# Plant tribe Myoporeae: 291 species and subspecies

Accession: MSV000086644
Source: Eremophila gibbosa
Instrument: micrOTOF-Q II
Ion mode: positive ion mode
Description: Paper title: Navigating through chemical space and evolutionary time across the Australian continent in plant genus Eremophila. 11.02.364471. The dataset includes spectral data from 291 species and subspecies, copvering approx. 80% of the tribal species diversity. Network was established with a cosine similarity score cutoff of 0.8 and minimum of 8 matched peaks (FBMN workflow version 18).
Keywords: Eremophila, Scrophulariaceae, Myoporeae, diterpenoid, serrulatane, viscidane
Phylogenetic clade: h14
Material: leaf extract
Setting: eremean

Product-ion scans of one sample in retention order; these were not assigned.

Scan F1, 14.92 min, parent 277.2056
67.054:14 69.070:7 73.062:5 77.039:13 79.054:56 81.070:28 83.085:9 91.054:34 93.071:100 94.070:8 95.049:6 95.085:20 105.069:13 107.086:33 108.088:8 109.098:12 119.085:8 121.099:20 122.099:6 123.112:6 133.100:14 135.116:18

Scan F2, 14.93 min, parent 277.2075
67.054:14 69.069:10 77.038:20 79.053:69 81.071:22 83.086:9 91.055:29 92.057:4 93.070:100 94.071:9 95.089:14 97.100:4 105.068:20 107.086:42 109.101:9 119.085:7 121.101:29 122.103:5 133.104:9 135.115:24 136.116:5 149.134:6

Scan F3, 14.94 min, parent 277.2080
67.054:17 69.069:9 77.038:9 79.055:50 80.061:5 81.069:25 83.087:6 91.054:22 92.056:6 93.069:100 94.072:11 95.084:21 105.070:11 107.087:37 109.099:13 109.122:5 119.089:7 121.100:36 133.101:6 135.116:21 149.132:8 240.153:4

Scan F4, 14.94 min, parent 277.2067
67.054:17 69.071:6 77.038:8 79.054:62 81.068:19 91.054:21 93.070:100 94.072:8 95.087:15 105.069:11 107.085:34 107.120:4 109.100:13 119.088:6 121.103:26 123.076:4 133.101:15 135.117:19 136.121:5 143.086:4 149.129:5 222.175:4

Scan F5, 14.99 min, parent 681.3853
177.054:7 191.070:10 231.101:6 255.178:6 269.190:7 275.132:8 297.184:27 313.180:39 314.194:8 315.190:25 331.196:62 332.204:12 349.203:26 627.352:7 628.383:7 645.371:26 646.382:9 646.491:7 663.393:100 664.395:43 665.385:7 665.488:6

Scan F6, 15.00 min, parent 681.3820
191.068:29 203.069:7 205.084:9 229.122:6 269.192:7 297.186:33 298.190:5 313.181:44 314.190:12 315.191:24 316.206:11 331.192:100 332.193:22 349.202:30 350.209:7 627.371:11 645.383:24 646.398:15 663.394:98 664.398:52 664.484:15 665.419:13

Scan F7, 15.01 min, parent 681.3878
175.115:5 191.069:19 215.111:5 229.130:5 255.136:6 257.113:10 269.201:5 295.164:5 297.186:29 298.188:5 313.179:33 315.198:25 316.194:5 331.187:100 332.194:12 349.200:30 627.376:4 645.373:21 646.379:12 663.386:83 664.387:47 665.399:9

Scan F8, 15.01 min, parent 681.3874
191.069:29 192.073:10 203.072:10 269.187:10 275.127:9 297.184:26 298.193:11 313.183:36 314.182:12 315.193:18 316.208:7 323.243:4 331.191:100 332.194:18 349.200:37 350.202:8 627.359:5 645.375:25 646.381:13 663.390:91 664.404:44 665.388:11

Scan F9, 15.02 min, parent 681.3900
191.068:26 203.070:6 205.082:6 229.124:6 231.100:7 269.192:7 275.130:7 297.184:32 298.192:9 313.179:43 314.185:9 315.193:20 316.198:6 331.189:96 332.194:23 349.197:37 350.205:9 645.371:26 646.373:15 663.384:100 664.393:49 665.401:12

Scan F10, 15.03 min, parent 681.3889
191.070:27 203.070:9 205.081:7 215.099:6 255.177:6 257.125:8 275.116:6 297.186:26 313.182:33 314.178:13 315.201:26 316.195:12 331.190:96 332.195:24 333.200:8 349.202:36 350.199:10 645.382:24 646.397:12 663.388:100 664.397:53 665.406:6

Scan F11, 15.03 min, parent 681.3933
177.051:5 191.068:22 203.070:15 205.086:8 245.114:8 257.116:10 269.205:6 276.134:6 297.184:25 313.180:54 314.188:11 315.198:30 316.189:7 331.187:90 332.194:26 349.196:22 350.196:5 610.374:6 645.385:32 646.371:13 663.388:100 664.394:50

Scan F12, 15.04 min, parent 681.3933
191.067:30 203.073:7 205.084:7 231.108:7 257.120:8 271.131:6 297.186:24 298.191:7 313.182:36 314.181:7 315.195:34 331.190:90 332.195:25 349.198:35 350.208:7 645.373:24 646.390:12 647.388:8 663.392:100 664.393:38 664.558:8 665.406:9

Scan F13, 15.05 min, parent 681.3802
109.102:9 191.071:26 203.080:7 245.109:7 257.119:7 275.130:8 297.187:21 298.188:12 313.178:43 314.184:13 315.194:17 316.200:7 331.189:88 332.193:20 349.199:23 350.202:8 645.390:27 646.367:9 647.404:7 663.386:100 664.389:36 665.383:10

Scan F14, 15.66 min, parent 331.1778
67.053:12 109.101:100 110.103:12 153.056:9 159.083:19 187.083:14 193.085:9 205.086:29 207.103:14 213.125:11 217.114:14 219.107:11 229.085:19 231.100:26 245.119:20 247.102:19 259.125:10 261.130:11 298.156:10 301.187:14 313.175:15 315.194:60

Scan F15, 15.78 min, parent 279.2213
67.054:47 71.091:6 79.054:10 81.070:100 82.072:8 83.086:7 85.071:7 87.046:5 93.073:9 95.086:70 96.086:6 109.101:34 123.116:14 135.117:11 149.097:6 175.180:6 187.148:6

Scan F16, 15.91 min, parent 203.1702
67.054:24 69.069:9 79.054:16 81.068:14 91.055:51 93.068:26 95.084:25 96.099:7 105.069:100 107.086:15 109.099:23 117.070:7 119.085:57 120.091:6 121.098:10 131.087:7 133.101:29 145.099:20 147.116:51 148.120:7 160.125:6 161.132:13

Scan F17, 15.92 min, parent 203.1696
67.055:17 79.053:13 81.070:24 83.083:8 91.053:45 93.070:23 95.085:32 105.070:100 107.086:15 109.102:24 117.072:8 119.086:84 120.090:9 121.100:20 123.119:15 131.082:16 133.101:37 145.103:17 147.116:63 148.123:11 159.118:11 161.132:20

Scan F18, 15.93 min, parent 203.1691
67.054:22 69.069:10 79.054:23 81.069:26 91.054:50 93.070:22 95.085:23 105.070:100 106.073:10 107.085:21 109.100:21 119.086:65 120.085:7 121.100:16 131.083:11 133.099:42 134.108:7 145.108:7 147.117:67 148.118:8 161.132:24 175.151:6

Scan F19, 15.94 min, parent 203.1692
67.054:20 69.069:14 79.054:15 81.069:23 91.054:44 93.070:20 95.087:25 105.070:100 106.073:10 107.085:11 109.102:17 117.066:8 119.085:63 121.101:11 131.086:8 133.100:44 145.102:12 147.116:49 148.122:8 159.117:7 160.121:8 161.131:22

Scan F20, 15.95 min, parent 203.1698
67.053:20 69.069:12 77.038:7 79.055:14 81.070:33 91.054:44 93.071:18 95.086:31 105.070:100 106.072:11 107.085:18 109.101:17 117.068:8 119.085:64 120.089:8 121.102:16 131.085:8 133.102:34 135.111:7 145.100:15 147.115:54 161.131:13

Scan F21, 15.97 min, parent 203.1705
67.053:16 69.069:10 77.039:5 79.053:15 81.070:20 91.055:34 92.057:5 93.068:20 95.085:23 105.069:100 106.073:7 107.085:16 109.100:17 119.085:43 121.102:9 131.085:8 133.099:34 134.105:5 145.101:7 147.117:56 159.114:6 161.133:11

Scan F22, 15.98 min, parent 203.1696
67.056:13 69.069:15 77.038:7 79.054:22 81.069:24 91.053:39 93.071:22 95.085:24 105.071:100 106.074:9 107.084:18 109.102:20 117.069:7 119.085:50 121.101:10 133.102:32 134.108:5 145.102:10 147.116:53 148.122:5 159.115:8 161.132:9

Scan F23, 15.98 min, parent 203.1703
67.053:22 69.070:10 79.053:15 81.069:35 91.055:33 93.071:21 95.086:31 105.069:100 106.074:8 107.086:17 109.101:19 117.071:8 119.085:55 121.100:16 131.084:9 133.101:35 145.101:10 147.117:54 148.121:7 160.124:9 161.133:13 175.148:8

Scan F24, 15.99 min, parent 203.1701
67.055:22 69.070:8 79.055:16 81.069:23 91.054:49 93.070:21 95.085:24 105.070:100 106.073:8 107.085:19 109.101:25 119.086:60 120.090:7 121.100:18 131.085:9 133.101:39 145.098:14 147.118:49 148.122:9 159.118:11 160.118:8 161.131:19

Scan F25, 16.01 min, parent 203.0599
67.055:14 69.071:17 79.054:18 81.069:19 91.055:39 93.069:12 95.087:20 105.070:100 107.086:5 109.101:28 119.087:54 121.099:17 131.090:10 133.103:39 134.116:7 135.125:5 145.098:11 147.116:43 148.123:5 159.107:5 161.130:18 175.167:5

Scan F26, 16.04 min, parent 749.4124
125.129:4 177.053:8 189.056:16 191.070:64 192.075:7 203.071:12 204.066:4 205.086:16 206.089:3 217.085:5 219.111:4 231.102:8 245.125:5 259.132:12 273.158:3 297.184:12 298.187:3 315.196:100 316.199:20 317.207:3 357.208:9 358.202:4

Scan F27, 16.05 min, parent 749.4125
125.130:4 177.053:4 189.056:11 190.058:2 191.069:44 192.076:5 203.070:9 205.084:13 219.100:3 231.104:6 245.116:6 259.132:8 297.183:9 298.185:2 315.194:100 316.199:17 317.200:3 357.206:10 358.208:3

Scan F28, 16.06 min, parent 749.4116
111.117:3 125.134:3 177.056:7 189.055:15 190.055:2 191.069:48 192.073:5 203.069:13 205.084:11 217.088:3 219.098:2 231.100:4 233.114:2 245.119:5 259.133:9 273.148:2 297.185:11 298.189:2 315.195:100 316.200:22 357.204:9

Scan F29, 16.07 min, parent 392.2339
69.070:11 145.065:11 147.080:18 159.077:9 177.053:13 187.111:5 189.050:9 191.069:100 192.077:13 201.129:6 203.068:20 205.086:25 219.099:6 231.100:9 241.118:6 245.113:8 246.119:7 247.138:6 259.129:10 297.201:6 315.185:8 376.267:24

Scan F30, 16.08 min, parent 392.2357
69.070:16 83.088:5 109.103:5 145.064:7 147.078:11 161.099:7 177.058:9 189.056:8 191.068:100 192.072:6 203.069:16 204.076:5 205.084:20 206.092:5 217.085:5 219.139:5 231.104:7 245.115:8 247.129:4 259.136:7 376.255:12 377.273:5

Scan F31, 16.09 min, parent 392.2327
69.070:11 145.063:7 147.078:12 159.080:7 159.107:7 173.054:5 177.056:11 187.114:5 189.058:8 191.070:100 192.071:6 203.067:21 205.083:24 206.089:10 217.083:9 231.103:15 245.116:14 247.129:6 259.132:6 315.190:10 376.264:26 377.260:6

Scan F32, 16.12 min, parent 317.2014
69.068:10 71.085:8 131.085:11 144.058:7 145.064:31 146.067:7 147.079:9 159.080:100 160.081:15 161.100:6 171.045:6 173.095:20 177.089:6 185.059:7 187.074:9 187.114:10 189.055:7 191.071:6 201.127:13 203.070:12 215.143:15 271.204:15

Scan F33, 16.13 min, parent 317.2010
69.071:14 71.085:8 117.068:9 131.086:10 144.055:7 145.065:32 146.069:10 147.080:13 159.081:100 160.083:18 173.094:27 174.100:9 185.057:7 187.073:7 187.110:9 189.059:6 191.071:7 201.127:14 203.073:7 215.143:26 216.147:5 271.208:15

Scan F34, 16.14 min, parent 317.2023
71.085:5 121.065:6 131.086:9 145.063:29 146.066:7 147.081:7 159.080:100 160.084:12 161.095:9 171.044:6 173.098:30 174.094:5 177.053:6 185.055:5 187.074:13 187.106:7 189.054:6 191.066:6 201.128:10 203.069:8 215.146:18 271.196:15

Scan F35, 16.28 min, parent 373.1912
67.052:12 81.071:5 83.084:6 93.074:3 109.100:100 110.104:9 159.074:4 187.076:6 197.089:7 203.073:6 205.087:24 217.100:4 217.142:4 229.088:11 231.102:5 243.110:5 244.110:4 247.181:4 313.183:25

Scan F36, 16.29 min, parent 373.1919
67.054:12 69.069:4 81.067:4 109.102:100 110.103:12 187.076:5 201.093:4 203.071:8 204.074:4 205.087:41 206.095:6 215.074:4 215.103:4 217.083:4 229.088:6 231.093:3 239.140:4 243.105:6 257.107:5 285.179:5 313.177:32 314.185:5

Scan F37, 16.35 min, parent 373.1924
67.054:9 81.067:3 83.086:2 109.101:100 110.105:13 123.113:3 175.070:3 177.054:3 184.175:3 187.076:5 201.086:3 203.064:3 205.088:20 217.087:4 229.085:3 231.090:3 243.110:3 245.109:3 257.125:4 285.182:4 313.179:29 314.187:6

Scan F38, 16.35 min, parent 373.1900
67.054:18 81.070:3 109.102:100 110.104:8 135.080:3 159.084:4 177.085:4 179.073:3 183.017:3 203.067:6 205.088:29 206.099:4 213.089:3 215.106:3 229.087:10 239.108:3 243.102:3 243.167:3 285.191:3 313.177:28 314.180:9

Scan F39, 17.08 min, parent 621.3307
159.085:5 189.053:5 191.069:100 192.076:12 203.072:8 205.084:17 219.096:8 245.118:9 247.123:6 259.134:5 271.133:36 289.140:20 290.124:5 297.185:9 299.125:5 313.168:5 315.195:27 316.189:10 462.233:5 567.353:7 585.316:8 586.325:6

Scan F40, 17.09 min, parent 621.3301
177.060:5 191.070:100 192.074:12 192.113:6 203.070:15 205.084:37 217.095:7 219.106:5 231.109:11 245.121:12 247.124:6 259.129:9 260.136:10 271.133:45 272.145:12 289.144:22 297.186:12 315.194:33 316.191:6 567.314:7 585.312:10 603.333:8

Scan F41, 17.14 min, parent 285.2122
69.070:24 105.070:6 121.074:8 145.061:8 147.079:8 158.082:8 159.080:10 161.095:100 162.099:10 173.092:24 174.099:8 175.109:25 176.115:6 187.109:16 201.124:8 215.140:12 229.156:13

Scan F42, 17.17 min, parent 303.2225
69.069:16 95.086:5 109.100:7 121.066:19 131.083:7 145.066:4 145.101:8 147.080:14 148.088:5 159.080:42 160.092:5 161.095:100 162.097:5 173.096:44 174.103:8 175.112:28 187.111:20 189.127:6 201.126:13 215.152:11 216.143:5 229.159:16

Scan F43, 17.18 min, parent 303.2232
69.070:29 71.086:8 83.084:10 95.085:11 121.065:66 145.101:12 147.077:26 155.084:9 159.078:55 160.085:8 161.096:100 173.094:77 175.110:65 175.153:9 176.116:9 187.109:15 201.126:17 215.142:23 216.149:8 229.164:20 243.198:9 285.215:8

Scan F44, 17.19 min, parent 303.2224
69.069:26 95.087:6 121.064:27 135.080:5 145.101:8 147.080:15 158.070:10 159.079:41 160.085:11 161.095:100 162.096:17 173.096:54 174.100:6 175.113:33 187.114:12 188.116:6 189.128:7 201.126:21 215.145:20 229.155:17 243.177:6 285.223:9

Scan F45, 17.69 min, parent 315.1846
67.056:6 81.069:12 109.102:100 110.103:9 189.098:7 207.104:11 231.114:5

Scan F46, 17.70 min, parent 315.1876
67.053:19 109.102:100 110.106:7 111.107:5 161.095:5 189.092:5 207.099:12 208.101:4 232.103:5

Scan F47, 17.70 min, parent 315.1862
67.053:29 81.066:6 109.101:100 110.104:10 119.090:5 133.066:4 161.099:10 189.099:6 203.111:6 207.101:15 231.105:5 233.126:4 241.106:4 245.121:5 246.184:4

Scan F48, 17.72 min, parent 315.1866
67.054:15 81.069:5 107.084:2 109.101:100 110.102:11 161.096:3 189.095:6 190.108:3 207.103:12 231.098:5

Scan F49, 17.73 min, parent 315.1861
67.055:19 79.052:3 81.069:6 95.082:2 109.101:100 110.104:11 161.094:2 189.090:4 207.100:13 208.103:2 208.128:3 231.103:6 245.117:3

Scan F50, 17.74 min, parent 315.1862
67.053:15 81.068:7 109.101:100 110.105:9 143.088:3 161.099:3 189.088:8 207.100:14 231.100:5

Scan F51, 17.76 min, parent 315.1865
67.054:22 69.069:2 81.070:5 105.067:2 107.085:2 109.101:100 110.105:9 161.096:2 189.093:5 207.103:15 227.098:2 231.100:7 232.108:2

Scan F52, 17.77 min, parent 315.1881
67.055:16 81.070:3 109.101:100 110.107:15 161.091:5 189.091:7 207.103:18 208.102:2 231.106:5

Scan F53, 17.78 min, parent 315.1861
67.054:14 81.068:6 109.102:100 110.105:9 161.095:3 189.089:4 207.100:14 231.101:4

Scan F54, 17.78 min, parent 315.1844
67.054:15 81.070:7 109.101:100 110.105:7 157.101:3 189.088:5 189.125:3 207.100:13 208.100:3 213.092:3 231.111:3

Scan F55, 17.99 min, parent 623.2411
178.057:42 191.075:47 255.177:43 563.229:40 591.216:39 605.236:100 606.254:48

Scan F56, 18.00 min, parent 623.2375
159.114:41 313.249:30 545.260:28 571.387:31 605.242:100 606.242:36

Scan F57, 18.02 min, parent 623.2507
118.865:7 297.186:5 546.224:9 605.242:22 606.221:5 623.250:100

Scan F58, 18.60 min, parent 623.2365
546.200:27 605.234:100 606.239:37 621.233:17

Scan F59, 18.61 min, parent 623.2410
513.166:6 545.232:7 546.212:6 574.203:5 590.141:6 605.250:34 606.249:12 623.248:100

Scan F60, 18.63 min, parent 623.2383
311.149:8 365.133:8 384.233:8 545.218:32 563.211:9 564.233:8 573.191:9 605.237:100 606.260:38 607.247:18
